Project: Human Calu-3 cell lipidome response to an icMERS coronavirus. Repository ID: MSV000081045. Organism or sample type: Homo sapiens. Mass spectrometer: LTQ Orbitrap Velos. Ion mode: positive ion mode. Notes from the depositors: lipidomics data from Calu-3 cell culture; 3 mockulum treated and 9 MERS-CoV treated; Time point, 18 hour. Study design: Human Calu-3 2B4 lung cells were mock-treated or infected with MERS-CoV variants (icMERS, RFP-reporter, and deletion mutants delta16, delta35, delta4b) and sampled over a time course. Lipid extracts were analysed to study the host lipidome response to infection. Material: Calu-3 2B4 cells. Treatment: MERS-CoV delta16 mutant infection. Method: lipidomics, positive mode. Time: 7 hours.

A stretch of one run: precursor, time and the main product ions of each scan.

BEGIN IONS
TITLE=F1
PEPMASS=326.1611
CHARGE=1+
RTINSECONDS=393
208.2379 6
218.9834 37
224.1359 7
225.1909 6
237.1826 5
239.2564 5
243.0193 50
252.0869 10
266.1914 10
267.1609 8
281.2253 14
290.2131 18
291.1732 15
294.1942 12
298.2189 16
307.2777 8
308.2051 100
309.1764 54
END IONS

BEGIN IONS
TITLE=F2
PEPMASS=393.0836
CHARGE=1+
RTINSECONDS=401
140.1425 2
160.9123 2
163.0155 9
164.0174 3
175.0151 3
239.0468 3
240.0497 7
335.2196 2
337.0226 75
338.0260 100
342.9103 2
348.2293 5
349.2312 16
376.1737 3
376.2499 3
393.0851 52
END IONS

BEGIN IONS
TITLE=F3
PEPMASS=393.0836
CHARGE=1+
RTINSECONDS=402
292.1998 8
293.1969 23
294.2579 26
308.1834 5
318.2675 5
319.3953 6
320.2764 8
333.2462 5
334.2261 12
335.1818 12
336.3155 13
337.0182 75
338.0322 100
348.3331 28
349.2438 26
375.3810 17
376.3057 31
377.2178 22
END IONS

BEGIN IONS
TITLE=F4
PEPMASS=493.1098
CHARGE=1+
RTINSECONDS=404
292.2259 21
337.1925 12
359.1724 20
381.2670 12
392.3121 32
393.3176 39
394.3140 27
409.1527 19
433.3567 31
435.3061 50
437.4716 13
449.2664 13
463.3364 12
464.4505 12
474.5450 32
475.3691 100
476.4129 32
484.7041 23
END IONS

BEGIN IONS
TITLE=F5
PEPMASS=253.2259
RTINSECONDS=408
111.0782 3
123.0932 8
125.0832 3
139.1249 4
174.9948 5
177.1534 3
181.0399 4
189.1250 4
193.0586 10
195.0520 16
196.1143 4
197.1299 8
207.1361 8
211.0896 10
217.1865 24
225.1581 11
235.1502 100
236.2092 7
END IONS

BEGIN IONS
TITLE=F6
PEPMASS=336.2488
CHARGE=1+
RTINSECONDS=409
180.8517 4
231.1247 2
250.0709 2
252.2410 23
259.0794 2
273.1472 2
275.2114 3
276.1559 3
277.1872 4
278.2355 12
300.1477 6
301.2651 3
304.3491 6
308.1585 12
309.1173 2
318.1977 100
319.3189 7
327.6545 4
END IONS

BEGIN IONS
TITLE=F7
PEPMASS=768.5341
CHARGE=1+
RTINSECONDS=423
361.3210 12
376.3906 10
393.4367 54
465.3307 33
485.4049 26
526.4850 10
598.4435 11
620.5216 13
627.7075 14
670.6486 100
671.5340 13
683.0270 11
709.6177 11
710.7455 13
725.2907 16
750.3705 14
751.4977 40
755.5275 16
END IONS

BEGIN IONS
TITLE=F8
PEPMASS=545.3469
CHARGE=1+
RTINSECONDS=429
170.0931 65
197.1221 18
353.2831 31
358.2576 17
369.2339 26
376.2483 100
377.2164 17
411.3950 22
413.3290 22
429.4166 45
451.5541 26
469.2613 21
471.3939 52
485.4219 91
487.3256 43
509.3448 27
527.4025 76
528.2308 22
END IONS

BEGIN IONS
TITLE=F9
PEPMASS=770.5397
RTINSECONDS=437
394.4081 70
457.1749 24
458.2209 28
466.3828 49
468.4283 25
563.5726 48
632.3803 24
658.2843 25
674.1194 64
685.4141 69
689.2838 25
694.3521 49
727.1409 35
743.9006 35
748.0729 32
752.6085 100
753.6419 35
757.9794 61
END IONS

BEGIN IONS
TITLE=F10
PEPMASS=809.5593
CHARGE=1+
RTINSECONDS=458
207.9464 8
432.2999 11
434.2455 100
603.6910 11
606.7228 6
624.7192 7
625.7534 8
712.6894 10
723.6476 6
725.0800 15
750.3236 9
766.1219 6
767.5552 7
774.6887 7
791.3444 9
792.6204 5
797.9373 6
800.3323 8
END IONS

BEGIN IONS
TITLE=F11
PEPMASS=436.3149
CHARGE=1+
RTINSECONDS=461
223.1395 3
273.0899 2
279.2756 3
325.0404 3
326.0766 3
335.3318 3
351.1644 3
376.3211 33
377.3333 100
378.3478 35
379.1973 3
393.1415 4
394.3304 4
397.4153 3
400.2227 3
418.2972 25
419.3626 7
436.3171 14
END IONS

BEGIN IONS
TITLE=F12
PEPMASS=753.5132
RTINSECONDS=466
145.8117 3
214.2049 2
272.9175 3
281.0463 2
291.9731 2
302.7171 2
345.8927 2
376.2578 52
377.2609 100
378.2641 55
390.8831 3
485.2572 2
660.8049 3
666.6928 2
684.9545 3
706.2614 3
711.9608 2
END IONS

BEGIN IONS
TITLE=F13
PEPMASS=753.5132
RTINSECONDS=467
376.2979 60
377.2623 100
378.2588 55
END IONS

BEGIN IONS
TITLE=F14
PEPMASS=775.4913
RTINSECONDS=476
382.2053 2
398.2399 59
399.2427 100
400.2456 61
END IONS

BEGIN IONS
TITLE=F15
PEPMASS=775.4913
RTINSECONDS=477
398.3016 61
399.2898 100
400.2994 62
END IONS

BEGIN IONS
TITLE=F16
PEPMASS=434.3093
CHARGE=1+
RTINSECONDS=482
96.9799 4
152.1234 4
302.1681 5
373.4341 3
376.2581 100
434.3104 44
END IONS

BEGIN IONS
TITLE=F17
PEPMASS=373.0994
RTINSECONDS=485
187.1109 14
239.1724 16
247.2303 17
255.1805 13
257.2089 12
286.9586 20
289.0922 12
299.2034 14
310.2790 24
313.1525 55
334.2488 31
335.2571 18
337.2785 25
338.1473 12
341.1844 13
354.3307 14
355.2682 100
356.2687 77
END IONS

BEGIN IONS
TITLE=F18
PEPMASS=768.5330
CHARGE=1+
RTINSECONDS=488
376.2559 67
392.2377 9
393.3547 100
395.1371 2
485.5223 4
502.1958 3
504.3620 7
563.1415 4
649.1160 2
680.5563 3
710.3874 7
751.4949 51
752.4466 2
END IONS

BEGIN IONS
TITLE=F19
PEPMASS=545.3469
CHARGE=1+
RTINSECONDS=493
170.0994 55
251.0936 7
255.2497 5
269.1028 6
376.3270 100
377.3593 24
385.2967 5
413.3648 6
423.1264 4
429.3569 7
433.3972 5
443.2354 4
471.4793 8
485.3373 24
510.2440 6
526.5661 7
527.3824 23
528.2495 23
END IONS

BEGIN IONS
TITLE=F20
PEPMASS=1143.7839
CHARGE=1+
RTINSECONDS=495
438.2776 40
531.4776 4
532.5280 17
776.4103 8
971.9297 17
1023.3483 14
1027.3397 38
1029.7920 13
1040.5021 4
1041.7714 9
1059.0376 100
1068.1815 14
1074.6210 14
1082.7990 26
1100.3478 11
1115.9521 6
1121.7783 26
1123.6407 12
END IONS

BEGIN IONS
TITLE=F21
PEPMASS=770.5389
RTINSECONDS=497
376.7127 42
395.2716 67
486.4293 29
487.4083 41
531.2589 75
559.0999 26
612.8794 25
629.7640 47
672.4897 26
685.1942 58
686.1876 100
710.8676 37
712.9628 33
725.9406 23
748.2656 37
748.9641 36
752.5083 54
753.4990 70
END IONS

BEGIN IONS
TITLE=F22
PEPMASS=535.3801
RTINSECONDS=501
142.1223 100
160.1328 80
376.2582 21
END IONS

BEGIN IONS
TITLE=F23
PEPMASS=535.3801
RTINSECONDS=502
142.0536 10
160.0673 14
376.3155 81
517.4413 100
518.1990 3
END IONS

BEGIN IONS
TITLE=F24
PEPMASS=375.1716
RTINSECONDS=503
209.1053 37
293.3317 100
302.3358 15
END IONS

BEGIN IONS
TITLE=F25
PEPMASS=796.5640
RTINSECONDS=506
361.3020 63
398.2924 30
399.3555 22
436.2781 26
536.2510 18
589.5455 24
605.5934 26
611.6516 33
698.6483 55
706.1516 17
709.7144 31
728.7071 32
735.2083 18
737.5828 50
748.5972 18
778.5923 68
779.5795 40
796.5728 100
END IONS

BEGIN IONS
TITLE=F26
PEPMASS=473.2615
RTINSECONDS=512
195.1676 12
341.2910 18
355.3916 25
371.4402 10
374.3496 97
385.2375 10
397.3373 13
413.3709 31
414.4281 10
415.4082 24
417.3628 35
418.8066 9
426.4008 9
429.1964 18
441.3484 12
455.3676 100
456.3204 52
465.4856 9
END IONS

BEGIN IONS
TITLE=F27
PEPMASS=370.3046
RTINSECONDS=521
116.9677 21
128.9553 4
159.0148 4
183.7824 3
195.0355 100
206.1126 3
220.1287 5
228.2803 4
231.2542 3
238.1165 3
268.9515 4
297.6948 3
334.2345 58
END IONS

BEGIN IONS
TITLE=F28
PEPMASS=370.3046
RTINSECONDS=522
195.0516 12
220.0560 17
269.1604 8
284.8926 7
286.1158 8
307.1375 10
310.2153 12
311.1611 12
312.3462 20
314.1724 8
325.2745 9
329.0818 63
334.2631 100
335.3595 13
338.3376 12
340.0818 8
352.3090 78
353.2688 73
END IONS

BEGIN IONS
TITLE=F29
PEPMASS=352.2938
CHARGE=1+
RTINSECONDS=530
180.0840 15
180.9545 12
194.1702 19
208.2217 20
236.1924 11
238.1166 20
252.1678 14
278.3024 12
292.2443 12
294.2986 23
295.3440 12
296.7691 18
309.0998 16
316.2960 11
317.2325 14
320.2628 26
334.2563 100
335.2417 35
END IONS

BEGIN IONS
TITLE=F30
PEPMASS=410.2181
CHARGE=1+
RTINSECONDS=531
156.0830 22
254.2160 10
326.2237 20
327.2091 37
336.2231 27
337.2789 13
349.3886 8
350.2898 24
351.3626 6
352.3350 11
368.3864 6
374.2080 14
375.1761 7
376.4436 15
391.3777 18
392.3427 100
393.2849 54
395.3896 13
END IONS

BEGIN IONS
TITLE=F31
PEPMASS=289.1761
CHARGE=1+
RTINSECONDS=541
88.1069 10
106.0134 33
107.1454 8
149.0591 16
161.1404 7
219.1183 5
225.1512 6
227.2084 24
228.2027 7
229.2343 12
231.2501 8
233.1044 8
243.1135 12
247.0641 5
253.1674 11
261.2134 16
271.1138 100
272.1780 5
END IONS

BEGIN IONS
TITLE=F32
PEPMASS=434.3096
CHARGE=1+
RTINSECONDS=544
95.0164 5
95.0465 3
98.9830 5
108.1107 4
223.0496 5
244.9967 11
254.3057 4
332.7560 4
333.1379 8
350.2422 13
376.2575 100
416.2876 18
434.3110 29
END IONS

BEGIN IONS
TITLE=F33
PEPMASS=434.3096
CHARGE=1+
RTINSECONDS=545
321.0089 19
321.9810 8
322.9354 28
336.2643 7
374.2099 16
375.3347 17
376.2724 100
377.2879 16
378.2561 28
389.3423 14
390.2233 8
391.1220 7
399.4717 7
402.8805 8
415.3401 10
416.3704 93
417.3161 31
425.0881 14
END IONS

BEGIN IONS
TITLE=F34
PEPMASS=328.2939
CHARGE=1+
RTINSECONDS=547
98.9837 13
105.0332 31
106.0362 10
132.9514 6
149.0595 33
150.0625 18
173.2002 8
179.1036 59
180.1074 51
193.1192 7
205.0853 61
206.0887 100
226.8839 11
239.1616 11
240.1639 23
310.1512 44
310.2773 7
311.1651 10
END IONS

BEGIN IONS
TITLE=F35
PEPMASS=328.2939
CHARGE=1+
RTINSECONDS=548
149.0389 13
150.1687 13
180.1093 16
205.0059 43
206.1173 64
239.2514 23
240.1755 27
250.9752 19
252.0386 10
253.0660 29
256.1618 11
269.1308 11
283.2894 14
284.2299 10
292.2003 13
293.1964 13
310.2014 100
311.1487 75
END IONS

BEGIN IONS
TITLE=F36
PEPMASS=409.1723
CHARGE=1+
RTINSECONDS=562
205.0557 9
251.0969 8
254.9982 10
277.1117 9
307.2562 9
308.1776 12
326.2026 12
327.2218 21
336.2053 18
349.2229 25
350.3982 12
351.3145 11
353.2118 10
363.4217 15
390.2103 18
391.2474 91
392.2661 100
394.3585 51
END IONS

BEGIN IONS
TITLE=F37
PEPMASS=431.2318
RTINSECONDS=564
98.9836 18
208.9530 2
251.1374 2
263.0460 19
319.1082 83
375.1706 100
END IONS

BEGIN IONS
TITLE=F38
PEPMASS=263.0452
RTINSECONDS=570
123.0934 3
135.0646 5
141.0031 37
149.0884 10
163.0696 11
175.0890 5
189.1269 7
191.1415 4
203.2080 4
205.1906 8
207.0274 25
216.0951 4
217.0683 100
221.1805 5
227.2348 5
235.1714 11
244.1139 16
245.1461 72
END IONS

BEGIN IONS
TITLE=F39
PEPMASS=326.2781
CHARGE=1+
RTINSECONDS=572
105.0329 33
151.8851 12
164.9192 23
171.0428 22
184.8875 13
215.0241 16
219.2143 11
224.9777 17
229.1021 11
233.0351 17
243.0887 19
249.0902 100
266.0056 12
266.9886 66
274.0026 10
294.1490 28
308.2577 24
308.2970 10
END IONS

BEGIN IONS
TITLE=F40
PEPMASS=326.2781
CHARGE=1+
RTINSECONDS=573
105.0164 8
138.1075 8
149.0380 13
196.1154 7
205.1310 43
207.0210 7
249.0377 55
250.9455 28
266.0639 19
267.1670 7
280.2073 13
281.0925 7
290.3392 7
291.2778 12
294.2035 17
298.1787 7
308.2200 100
309.1697 64
END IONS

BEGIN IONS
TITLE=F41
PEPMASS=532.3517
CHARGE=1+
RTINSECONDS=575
431.2998 24
487.3428 100
514.3979 3
515.4055 3
END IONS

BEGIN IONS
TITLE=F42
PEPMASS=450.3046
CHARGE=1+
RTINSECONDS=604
365.1422 3
377.3904 2
390.2451 3
392.3197 100
393.1945 4
394.1676 14
432.3720 11
433.3694 5
END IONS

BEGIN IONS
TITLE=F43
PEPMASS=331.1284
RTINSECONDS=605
82.9571 9
101.0145 5
149.0014 2
174.9660 65
181.0429 7
203.0955 3
209.1342 3
227.0021 13
231.0211 40
247.1922 3
253.1307 2
270.2042 2
271.2096 6
275.0544 100
283.1914 2
313.2333 12
END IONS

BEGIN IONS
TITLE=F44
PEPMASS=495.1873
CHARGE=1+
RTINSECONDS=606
127.0151 7
179.0461 10
181.0254 26
195.0411 9
209.0567 7
227.0459 4
257.0564 3
283.1083 17
313.1190 48
329.1137 3
339.1688 3
369.1812 88
383.0634 7
410.1793 2
439.1261 100
495.1886 76
END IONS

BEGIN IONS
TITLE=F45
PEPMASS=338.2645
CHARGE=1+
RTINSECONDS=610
103.0779 9
123.0071 10
124.0871 6
198.2046 6
214.2560 6
240.1104 10
244.9134 6
251.1892 6
254.2564 11
264.2007 9
278.2507 15
280.1905 16
288.3099 6
292.2703 14
302.3540 6
305.9647 9
320.3389 100
321.3376 66
END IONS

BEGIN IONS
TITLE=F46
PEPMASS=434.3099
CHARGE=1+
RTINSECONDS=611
98.9836 20
134.8739 11
142.8449 11
147.1167 32
153.8445 11
223.0959 11
224.0502 13
244.9973 59
245.9985 15
295.7752 11
321.0271 27
333.1328 16
350.2394 25
376.2579 100
377.0887 25
378.0927 18
396.6823 14
417.3516 13
END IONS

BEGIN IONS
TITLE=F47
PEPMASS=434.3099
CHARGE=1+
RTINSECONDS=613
280.3114 14
321.0716 35
321.9746 22
322.8879 39
324.7962 12
336.2824 13
350.2219 42
374.2211 17
375.1075 19
376.2341 100
377.0259 20
378.1422 58
379.3047 12
389.2222 47
392.3190 19
415.4522 12
416.3325 59
417.2442 43
END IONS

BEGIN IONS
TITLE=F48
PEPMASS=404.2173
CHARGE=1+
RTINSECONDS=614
141.1006 10
154.1319 11
233.1082 29
318.3359 16
319.0998 17
320.2323 18
321.2686 11
332.2168 18
344.1601 14
346.2297 16
347.1125 9
359.3593 12
360.3913 9
376.3219 24
386.1612 100
386.7635 13
387.3692 43
395.6914 11
END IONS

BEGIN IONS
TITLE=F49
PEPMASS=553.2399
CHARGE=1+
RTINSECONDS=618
249.1865 5
300.7691 5
321.2980 6
379.3363 6
393.3400 4
394.3980 13
465.4068 7
468.1804 8
493.4915 14
495.3001 100
509.1253 8
510.0912 5
519.5052 7
521.4379 7
534.6206 6
535.5453 31
536.5367 7
542.5661 6
END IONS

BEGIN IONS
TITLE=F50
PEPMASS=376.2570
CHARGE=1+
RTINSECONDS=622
209.0920 6
274.1688 4
275.2208 4
291.2536 5
292.2363 9
293.2103 62
302.2014 29
317.9674 3
319.1476 48
320.1480 100
358.3204 33
359.2759 4
END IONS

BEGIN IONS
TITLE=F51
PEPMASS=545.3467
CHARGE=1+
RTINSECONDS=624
253.2042 11
333.3518 13
341.2999 10
376.3946 12
427.4931 14
447.3389 15
449.1874 18
460.1838 27
469.4503 40
483.2968 18
485.2074 35
486.2136 10
487.5154 41
488.6608 13
499.5713 10
510.3447 19
527.5905 100
528.6590 19
END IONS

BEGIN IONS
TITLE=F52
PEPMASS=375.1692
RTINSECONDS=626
263.0862 4
291.2363 3
318.3803 2
319.1637 100
357.3329 3
END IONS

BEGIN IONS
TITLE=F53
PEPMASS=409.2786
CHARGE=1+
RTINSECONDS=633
101.1409 31
120.9300 26
128.9536 59
135.1175 42
149.0600 63
163.0295 33
189.9745 27
198.1900 31
227.1431 30
261.9882 45
356.2957 56
357.2764 100
374.3042 53
391.4120 34
END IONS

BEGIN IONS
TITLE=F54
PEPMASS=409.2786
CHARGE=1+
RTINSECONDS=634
245.7389 5
251.1238 5
255.1911 7
269.1715 6
279.1283 5
283.2697 5
287.2789 5
307.2297 8
336.3494 5
347.1673 6
349.2480 18
351.2429 9
353.2323 7
356.3758 14
363.2927 22
374.4074 10
391.2727 100
392.3123 45
END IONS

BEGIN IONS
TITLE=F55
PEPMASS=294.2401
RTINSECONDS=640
95.0849 4
99.0799 8
121.1008 6
133.1007 3
135.1164 9
145.1007 5
149.1322 4
151.1113 9
161.1320 12
163.1111 7
175.1475 4
179.1425 38
196.1689 20
241.1944 8
259.2047 21
276.2311 7
277.2151 77
294.2401 100
END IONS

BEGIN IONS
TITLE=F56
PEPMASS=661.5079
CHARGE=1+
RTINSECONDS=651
474.4250 15
522.4147 100
549.5300 6
587.4737 5
614.6014 2
643.5457 64
END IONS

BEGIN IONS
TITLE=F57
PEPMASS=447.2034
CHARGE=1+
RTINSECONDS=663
141.0804 7
289.1535 8
297.1255 4
307.2212 3
335.0922 3
353.2617 64
354.3169 4
391.1894 100
392.1311 3
429.2443 5
431.2294 5
END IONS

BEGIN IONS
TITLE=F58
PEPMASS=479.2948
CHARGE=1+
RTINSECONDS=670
266.2043 7
325.2729 8
347.4255 8
367.3419 28
391.4407 7
392.4102 46
394.0500 8
395.0629 9
419.0695 24
420.0765 11
421.3046 12
423.2641 7
435.3565 7
443.4236 16
460.5332 15
461.3899 100
462.4501 26
470.8655 16
END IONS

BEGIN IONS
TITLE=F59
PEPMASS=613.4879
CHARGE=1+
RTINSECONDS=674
307.2972 6
318.2299 100
355.0840 7
356.2710 7
357.1252 9
357.9586 7
359.0927 9
458.5175 11
515.2734 8
531.3602 16
537.4387 6
553.3193 21
554.4652 6
570.2155 8
578.7156 6
595.6632 37
596.4279 23
604.4836 10
END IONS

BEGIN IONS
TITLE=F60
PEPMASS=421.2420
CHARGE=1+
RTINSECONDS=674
146.9813 2
291.1930 13
321.1408 4
375.2509 4
376.2580 100
END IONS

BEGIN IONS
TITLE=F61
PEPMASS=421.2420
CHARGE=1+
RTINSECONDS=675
235.0996 2
319.1607 100
320.2278 4
337.1814 17
361.3359 3
363.2283 3
375.2931 10
376.2857 72
403.3301 14
404.2488 5
END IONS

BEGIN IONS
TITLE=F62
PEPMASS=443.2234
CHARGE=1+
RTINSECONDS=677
95.9247 2
108.8655 2
120.1329 2
132.0870 3
168.1560 2
195.9530 2
268.2627 2
402.7680 3
443.2244 100
END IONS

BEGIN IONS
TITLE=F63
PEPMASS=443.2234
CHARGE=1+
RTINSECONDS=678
145.0555 20
195.0919 17
219.0714 14
233.1803 34
253.0902 17
255.1215 15
275.0887 13
310.3568 13
355.1571 21
371.3537 16
380.3750 26
383.1091 41
387.1815 45
397.1107 71
407.3048 15
425.3880 100
426.4671 14
435.3621 14
END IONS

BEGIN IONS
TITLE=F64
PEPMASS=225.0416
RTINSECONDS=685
105.0005 24
109.0164 6
111.1053 5
123.0564 12
127.1012 5
137.1620 11
141.0422 5
151.1349 12
155.0930 5
164.9893 8
167.1391 7
179.0895 19
183.1432 8
189.2043 10
197.0428 4
207.1306 100
208.9064 48
211.0236 7
END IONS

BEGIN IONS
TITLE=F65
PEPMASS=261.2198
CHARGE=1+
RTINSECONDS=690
121.0193 7
133.0320 2
135.0319 11
145.1214 4
147.0480 6
149.0818 14
153.0689 3
159.0374 5
161.0599 7
163.0694 18
173.0679 7
175.0667 4
177.1043 9
187.0883 6
201.1087 3
215.1259 3
233.1567 6
243.1741 100
END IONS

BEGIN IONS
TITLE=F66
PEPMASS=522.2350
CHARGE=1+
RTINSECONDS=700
392.4339 4
409.4813 4
419.4474 4
420.2862 4
437.1495 8
440.2657 5
449.2579 100
459.7700 5
462.3526 12
463.3296 5
464.4598 9
465.5565 5
466.2960 18
477.7818 4
480.7837 4
503.4892 5
504.3475 47
505.3292 53
END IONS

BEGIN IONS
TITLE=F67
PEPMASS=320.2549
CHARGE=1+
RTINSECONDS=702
150.0597 1
207.1514 1
232.1132 1
244.1150 1
257.1154 1
260.1897 1
261.1818 1
262.1986 2
263.0806 3
264.0603 3
284.1516 1
285.2793 1
288.3155 2
291.3234 1
301.2908 5
302.2401 16
303.2233 8
320.2590 100
END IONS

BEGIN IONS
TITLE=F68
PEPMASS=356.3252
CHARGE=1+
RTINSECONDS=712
148.9774 12
190.1378 8
192.1251 10
227.1280 12
233.0740 22
234.1788 52
256.2966 16
266.9369 9
268.0564 17
296.3594 10
300.1990 17
311.3234 15
313.1405 14
318.3420 26
320.3572 8
338.2763 100
339.2860 47
356.3263 40
END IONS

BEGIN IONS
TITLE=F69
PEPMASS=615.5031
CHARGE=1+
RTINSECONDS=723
318.2473 50
476.6805 29
501.7131 32
503.5720 33
531.2964 37
533.5253 31
541.5367 22
555.3083 80
556.2583 22
557.4510 47
558.8940 25
569.9280 22
572.3994 33
580.5021 40
584.3494 20
597.4164 100
598.5653 76
601.6606 42
END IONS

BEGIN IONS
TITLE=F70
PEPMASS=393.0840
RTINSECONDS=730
163.0151 2
239.0464 2
290.1817 1
306.1808 1
307.1844 4
308.1965 26
309.1997 6
337.0230 52
374.2429 13
375.2457 4
393.0854 100
END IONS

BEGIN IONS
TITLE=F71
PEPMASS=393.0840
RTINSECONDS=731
290.1322 6
294.2483 4
307.1330 8
308.1512 28
309.1557 11
333.2522 2
337.0116 100
374.2632 93
375.2550 56
376.2379 39
END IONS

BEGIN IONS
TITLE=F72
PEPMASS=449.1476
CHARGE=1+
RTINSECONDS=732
147.1166 9
163.0152 3
189.1631 2
260.9915 73
337.0229 49
393.0853 100
449.1476 98
END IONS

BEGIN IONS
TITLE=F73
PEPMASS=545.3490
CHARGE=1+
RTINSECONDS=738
293.1287 18
410.3076 22
415.2260 20
451.3625 25
460.0797 27
461.1785 23
469.4044 25
480.4199 19
485.2762 68
486.6657 20
487.4746 81
489.2901 25
501.3210 20
510.6845 19
515.4188 21
527.4293 100
528.2297 63
529.3949 24
END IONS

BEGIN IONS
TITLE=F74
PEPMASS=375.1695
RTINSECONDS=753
263.0461 25
319.1084 100
375.1710 97
END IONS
